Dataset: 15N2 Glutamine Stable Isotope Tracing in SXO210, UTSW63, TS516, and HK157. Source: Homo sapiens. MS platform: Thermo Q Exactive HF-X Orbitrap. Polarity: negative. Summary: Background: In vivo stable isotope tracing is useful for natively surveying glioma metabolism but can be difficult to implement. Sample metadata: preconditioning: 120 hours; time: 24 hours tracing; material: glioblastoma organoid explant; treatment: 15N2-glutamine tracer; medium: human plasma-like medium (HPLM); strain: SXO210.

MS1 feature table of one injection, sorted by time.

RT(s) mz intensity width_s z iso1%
784 194.909 1.2e5 25 - -
784 309.171 8.5e4 24 - -
784 118.009 7.4e4 58 - -
785 165.035 2.9e5 10 - -
785 416.962 1.2e5 40 - -
785 121.039 1.2e5 8 - -
785 143.108 1.0e5 102 - -
785 123.036 7.1e4 28 - -
785 72.009 6.5e4 37 - -
785 237.871 4.9e4 14 - -
786 270.102 5.7e5 127 - -
786 165.031 3.6e5 5 - -
786 306.077 2.2e5 16 - -
786 165.010 2.1e5 7 - -
786 156.999 1.9e5 31 - -
786 166.019 1.3e5 41 - -
786 169.098 7.9e4 25 - -
786 327.182 7.0e4 13 - -
787 208.935 3.7e5 92 - -
787 132.030 1.1e5 79 - -
787 144.992 1.1e5 65 - -
787 153.031 9.0e4 32 - -
787 269.005 9.0e4 64 - -
787 135.971 8.0e4 34 - -
787 242.985 7.3e4 103 - -
787 218.986 7.0e4 33 - -
787 99.926 6.9e4 21 - -
787 147.030 6.6e4 22 - -
787 87.020 6.2e4 15 - -
789 196.976 1.2e5 12 - -
789 155.947 6.8e4 29 - -
789 269.249 6.7e4 34 - -
789 370.936 5.9e4 17 - -
790 73.030 4.2e5 94 - -
791 233.925 7.3e4 22 - -
791 140.986 6.1e4 8 - -
791 80.012 5.5e4 27 - -
791 418.902 5.0e4 13 - -
792 94.993 5.2e5 14 - -
792 130.051 8.7e4 12 - -
792 163.062 8.4e4 53 - -
792 154.966 7.5e4 47 - -
792 127.897 6.8e4 34 - -
792 166.064 4.7e4 14 - -
793 126.017 4.2e5 127 - -
793 165.036 2.6e5 9 - -
793 220.945 1.4e5 57 - -
793 262.955 1.3e5 117 - -
793 178.973 9.9e4 15 - -
793 239.078 5.2e4 30 - -
794 154.948 5.9e5 88 - -
794 139.007 9.5e4 13 - -
794 194.956 7.3e4 79 - -
794 161.046 6.7e4 15 - -
794 94.030 5.5e4 37 - -
794 233.979 5.3e4 23 - -
794 261.073 4.9e4 23 - -
794 109.942 4.8e4 13 - -
796 299.027 4.9e4 9 - -
797 123.902 5.5e5 14 - -
797 94.994 4.5e5 5 - -
797 225.217 2.0e5 20 - -
797 144.976 1.5e5 64 - -
797 125.899 1.3e5 23 - -
797 168.027 1.2e5 20 - -
797 292.892 1.0e5 13 - -
797 96.978 9.1e4 8 - -
797 99.009 9.0e4 13 - -
797 197.958 6.0e4 30 - -
797 323.038 5.9e4 22 - -
797 127.040 5.5e4 25 - -
797 282.208 5.2e4 7 - -
797 408.892 5.2e4 58 - -
797 162.894 5.1e4 14 - -
797 389.892 5.1e4 8 - -
797 143.916 4.7e4 12 - -
798 311.169 2.4e5 81 1 25
798 180.018 1.2e5 46 - -
798 95.980 1.1e5 89 - -
798 302.948 7.9e4 30 - -
798 168.990 6.5e4 49 - -
798 392.918 5.1e4 9 - -
798 470.896 5.1e4 13 - -
798 115.015 4.9e4 37 - -
799 210.932 1.6e5 94 - -
800 77.040 2.4e5 9 - -
800 84.991 7.2e4 29 - -
800 318.922 6.1e4 8 - -
801 232.979 3.8e5 94 - -
801 136.991 1.3e5 13 - -
801 164.941 6.8e4 123 - -
801 204.913 6.2e4 18 - -
802 83.025 7.5e4 18 - -
802 328.985 6.9e4 32 - -
805 165.023 8.9e5 8 1 7
805 164.979 5.5e5 5 - -
805 225.216 2.0e5 17 - -
805 474.867 8.1e4 25 - -
805 155.038 7.3e4 42 - -
805 317.874 5.7e4 9 - -
805 195.910 4.9e4 17 - -
806 121.055 3.7e5 12 - -
806 256.237 2.7e5 97 - -
806 158.970 1.9e5 82 - -
806 112.986 1.7e5 94 - -
806 194.910 1.3e5 18 - -
806 147.030 6.1e4 10 - -
806 84.009 4.7e4 28 - -
806 119.039 4.7e4 14 - -
807 94.993 6.7e5 14 - -
807 510.877 7.3e4 13 - -
807 140.986 7.1e4 22 - -
807 291.084 5.8e4 7 - -
808 165.007 2.6e5 31 - -
808 220.887 8.3e4 42 - -
808 164.036 6.0e4 15 - -
808 299.027 5.5e4 25 - -
808 263.013 5.2e4 9 - -
808 194.855 5.0e4 46 - -
809 165.058 8.3e5 5 - -
809 115.076 2.4e5 131 - -
809 171.103 2.4e5 97 - -
809 106.041 1.6e5 7 - -
809 123.057 5.7e4 16 - -
809 293.958 5.2e4 13 - -
809 252.945 5.1e4 12 - -
811 232.925 4.5e5 15 - -
811 310.902 1.1e5 9 - -
811 204.971 9.5e4 29 - -
811 302.891 5.6e4 10 - -
811 352.105 5.2e4 38 - -
811 115.015 4.9e4 53 - -
812 137.941 3.0e5 128 - -
812 77.040 2.8e5 12 - -
812 121.039 7.8e4 14 - -
812 209.934 7.5e4 28 - -
812 490.841 6.1e4 7 - -
812 247.023 5.7e4 18 - -
812 366.987 5.5e4 18 - -
812 225.004 4.8e4 12 - -
813 165.036 2.1e5 8 - -
813 168.050 4.7e4 28 - -
814 164.979 5.2e5 10 1 17
814 173.958 2.8e5 89 - -
814 184.984 2.1e5 64 - -
814 174.955 1.7e5 127 - -
814 136.040 4.8e4 22 - -
815 165.059 8.7e5 8 - -
815 165.031 2.4e5 40 - -
815 251.948 7.3e4 16 - -
815 235.954 5.8e4 81 - -
815 150.002 5.3e4 23 - -
816 286.917 5.0e4 25 - -
818 123.009 7.6e4 38 - -
818 238.109 5.5e4 16 - -
819 101.024 3.4e5 109 - -
819 119.060 1.2e5 12 - -
819 334.969 8.1e4 54 - -
819 88.988 5.2e4 7 - -
820 121.039 1.1e5 20 - -
820 147.030 7.0e4 9 - -
820 130.051 6.0e4 65 - -
820 139.976 5.9e4 36 - -
820 121.041 5.6e4 10 - -
820 176.895 5.2e4 14 - -
820 161.046 5.0e4 21 - -
821 94.993 5.5e5 8 - -
821 121.005 3.8e5 7 - -
821 111.020 1.8e5 64 - -
821 352.997 7.9e4 13 - -
821 166.026 6.0e4 13 - -
822 167.024 9.2e5 22 - -
822 174.992 1.9e5 117 - -
822 119.037 1.7e5 14 - -
822 194.910 1.1e5 9 - -
822 103.040 7.3e4 9 - -
822 292.946 6.7e4 40 - -
822 318.922 5.7e4 35 - -
822 418.902 5.5e4 14 - -
822 374.962 5.1e4 9 - -
822 174.962 4.7e4 13 - -
823 276.932 1.2e5 103 - -
823 143.035 9.1e4 6 - -
823 99.009 8.3e4 17 - -
823 80.012 6.5e4 17 - -
823 164.463 5.0e4 18 - -
823 87.020 4.7e4 22 - -
824 120.035 1.4e5 47 - -
824 118.993 9.4e4 49 - -
824 164.994 6.7e4 66 - -
824 280.958 6.1e4 8 - -
824 165.578 6.0e4 62 - -
824 131.071 5.9e4 61 - -
824 129.039 4.8e4 17 - -
826 388.892 2.5e5 52 - -
826 225.216 1.9e5 14 - -
826 178.973 1.1e5 27 - -
826 238.994 9.6e4 37 - -
826 90.971 8.2e4 18 - -
826 83.025 6.1e4 9 - -
826 534.888 5.6e4 17 - -
826 233.155 4.9e4 28 - -
826 261.073 4.8e4 22 - -
827 76.970 1.7e5 25 - -
827 260.874 8.4e4 16 - -
827 187.098 7.2e4 30 - -
827 130.087 6.2e4 44 - -
827 224.166 5.8e4 51 - -
828 238.892 9.8e5 13 - -
828 325.185 2.9e5 67 1 20
828 233.924 7.6e4 51 - -
828 251.948 6.7e4 12 - -
828 99.020 6.7e4 132 - -
828 199.134 6.5e4 27 - -
828 356.898 6.5e4 45 - -
828 282.208 5.7e4 25 - -
829 121.054 3.6e5 34 - -
829 194.910 9.5e4 8 - -
830 149.945 5.1e4 87 - -
831 180.018 1.4e5 27 - -
831 187.001 1.2e5 72 - -
831 116.935 1.0e5 21 - -
831 572.844 7.2e4 95 - -
831 119.032 7.1e4 16 - -
831 278.929 5.6e4 43 - -
831 312.172 4.7e4 10 - -
833 165.037 1.8e5 9 - -
833 119.059 1.5e5 42 - -
833 120.972 1.4e5 37 - -
833 170.997 8.0e4 92 - -
833 330.034 6.6e4 42 - -
833 141.048 5.5e4 80 - -
833 434.929 5.5e4 43 - -
834 338.985 1.4e5 88 - -
835 165.026 3.1e5 34 - -
835 72.993 1.3e5 75 - -
835 147.030 6.5e4 15 - -
835 155.037 6.2e4 20 - -
835 550.862 6.1e4 59 - -
835 140.035 6.0e4 43 - -
836 94.993 8.2e5 15 - -
836 265.148 2.3e5 97 1 18
836 165.003 2.1e5 6 - -
836 119.032 8.1e4 18 - -
836 96.978 7.1e4 27 - -
836 474.867 6.8e4 31 - -
837 165.031 2.9e5 13 - -
837 114.980 1.5e5 95 - -
837 286.912 8.9e4 64 - -
837 258.976 5.4e4 28 - -
838 352.925 1.0e5 66 - -
838 300.491 5.7e4 28 - -
838 168.989 5.5e4 33 - -
839 87.045 5.1e5 66 - -
841 121.027 2.2e5 12 - -
841 329.925 1.5e5 24 - -
841 232.937 1.4e5 79 - -
842 165.014 4.2e5 5 - -
842 154.960 3.0e5 67 - -
842 162.983 2.5e5 94 - -
842 407.902 2.3e5 67 - -
842 310.915 1.7e5 52 - -
842 392.918 7.6e4 20 - -
842 220.887 6.6e4 23 - -
842 185.082 5.8e4 30 - -
842 242.967 5.1e4 32 - -
843 121.038 7.7e4 15 - -
843 155.038 7.0e4 20 - -
843 112.004 4.8e4 46 - -
844 329.031 5.0e5 127 - -
844 165.031 2.3e5 12 - -
844 165.037 1.7e5 15 - -
844 171.139 8.0e4 38 - -
844 370.936 8.0e4 46 - -
844 173.970 5.5e4 33 - -
844 136.041 5.0e4 10 - -
845 165.015 9.3e5 21 - -
845 99.007 8.8e5 10 - -
845 125.900 1.7e5 81 - -
845 85.030 8.8e4 18 - -
845 121.022 8.2e4 16 - -
845 83.025 8.0e4 14 - -
845 112.040 6.2e4 84 - -
845 297.244 5.7e4 54 - -
845 90.010 4.9e4 17 - -
846 135.945 7.4e5 130 - -
846 121.054 4.0e5 10 - -
846 167.026 3.4e5 36 - -
846 165.010 3.1e5 10 - -
846 165.008 2.9e5 10 - -
846 198.955 1.9e5 66 - -
846 165.034 1.3e5 8 - -
846 137.996 1.2e5 126 - -
846 121.039 9.0e4 14 - -
846 123.036 8.3e4 29 - -
846 159.066 7.7e4 76 - -
846 127.897 6.2e4 27 - -
846 360.990 6.1e4 9 - -
846 432.899 5.5e4 18 - -
846 114.056 5.3e4 47 - -
846 138.988 5.0e4 84 - -
846 197.958 4.8e4 23 - -
848 165.023 8.7e5 54 - -
848 201.026 1.5e5 69 - -
848 120.972 1.3e5 27 - -
848 238.109 5.0e4 29 - -
849 165.028 2.1e5 9 - -
849 142.020 1.5e5 92 - -
849 370.882 1.5e5 51 - -
849 109.041 1.3e5 12 - -
849 210.008 4.8e4 16 - -
850 106.041 3.3e5 9 - -
850 165.026 2.8e5 15 - -
850 124.007 2.2e5 116 - -
850 166.025 2.1e5 10 - -
850 166.062 1.4e5 40 - -
850 98.967 1.1e5 42 - -
850 124.004 7.6e4 8 - -
850 164.995 7.2e4 53 - -
850 137.036 7.1e4 45 - -
850 291.084 5.9e4 44 - -
850 300.491 5.6e4 31 - -
850 238.981 4.8e4 29 - -
851 121.005 3.0e5 13 - -
851 212.075 9.7e4 21 - -
851 157.051 8.3e4 45 - -
851 271.105 7.4e4 40 - -
851 135.971 6.6e4 24 - -
851 219.007 4.9e4 10 - -
851 255.238 4.9e4 25 - -
851 139.938 4.8e4 62 - -
852 490.841 5.8e4 37 - -
852 220.887 4.9e4 18 - -
853 80.917 6.3e4 12 - -
854 99.006 9.1e5 12 - -
854 76.970 2.0e5 13 - -
854 225.217 1.7e5 24 - -
854 274.948 8.4e4 17 - -
854 154.966 6.5e4 47 - -
854 155.947 5.8e4 47 - -
856 113.025 1.0e5 24 - -
856 165.040 8.9e4 12 - -
856 194.910 7.5e4 18 - -
856 157.006 7.0e4 23 - -
856 164.464 5.2e4 16 - -
856 281.249 4.8e4 15 - -
857 172.970 6.2e5 81 - -
857 99.009 7.8e4 10 - -
857 166.027 7.3e4 36 - -
857 135.045 5.8e4 27 - -
858 75.009 3.9e5 92 - -
858 196.984 7.8e4 8 - -
858 147.030 5.7e4 18 - -
858 154.062 5.5e4 15 - -
858 179.010 5.4e4 7 - -
859 165.032 3.1e5 24 - -
859 196.971 1.8e5 61 - -
859 225.215 1.7e5 14 - -
859 330.922 1.1e5 24 - -
859 157.994 9.0e4 96 - -
859 165.045 7.8e4 37 - -
859 136.040 7.2e4 16 - -
859 155.037 6.0e4 10 - -
860 165.010 1.9e5 12 - -
860 165.036 1.6e5 16 - -
860 94.995 1.0e5 9 - -
860 121.023 7.3e4 12 - -
860 241.218 6.1e4 20 - -
860 389.892 5.9e4 64 - -
861 165.060 1.0e6 8 1 7
861 187.098 7.0e4 38 - -
861 252.945 5.7e4 46 - -
861 300.883 5.0e4 13 - -
863 434.929 7.4e4 24 - -
863 328.985 5.5e4 31 - -
863 140.986 4.9e4 14 - -
864 99.007 9.3e5 13 - -
864 166.054 5.5e5 97 - -
864 164.012 1.6e5 54 - -
864 146.025 1.6e5 39 - -
864 119.011 1.5e5 20 - -
864 292.892 1.1e5 6 - -
864 134.047 8.3e4 22 - -
864 154.966 8.2e4 13 - -
864 118.009 7.0e4 18 - -
864 199.134 5.9e4 10 - -
864 335.903 5.8e4 10 - -
864 292.946 5.6e4 5 - -
864 168.990 4.8e4 12 - -
865 165.023 9.7e5 6 1 11
865 250.948 5.5e5 88 - -
865 121.032 3.2e5 12 - -
865 292.959 3.0e5 67 - -
865 121.027 1.6e5 8 - -
865 119.037 1.1e5 25 - -
865 410.929 7.1e4 38 - -
866 106.041 2.8e5 8 - -
866 119.037 1.7e5 7 - -
866 83.025 1.5e5 7 - -
866 158.989 1.2e5 21 - -
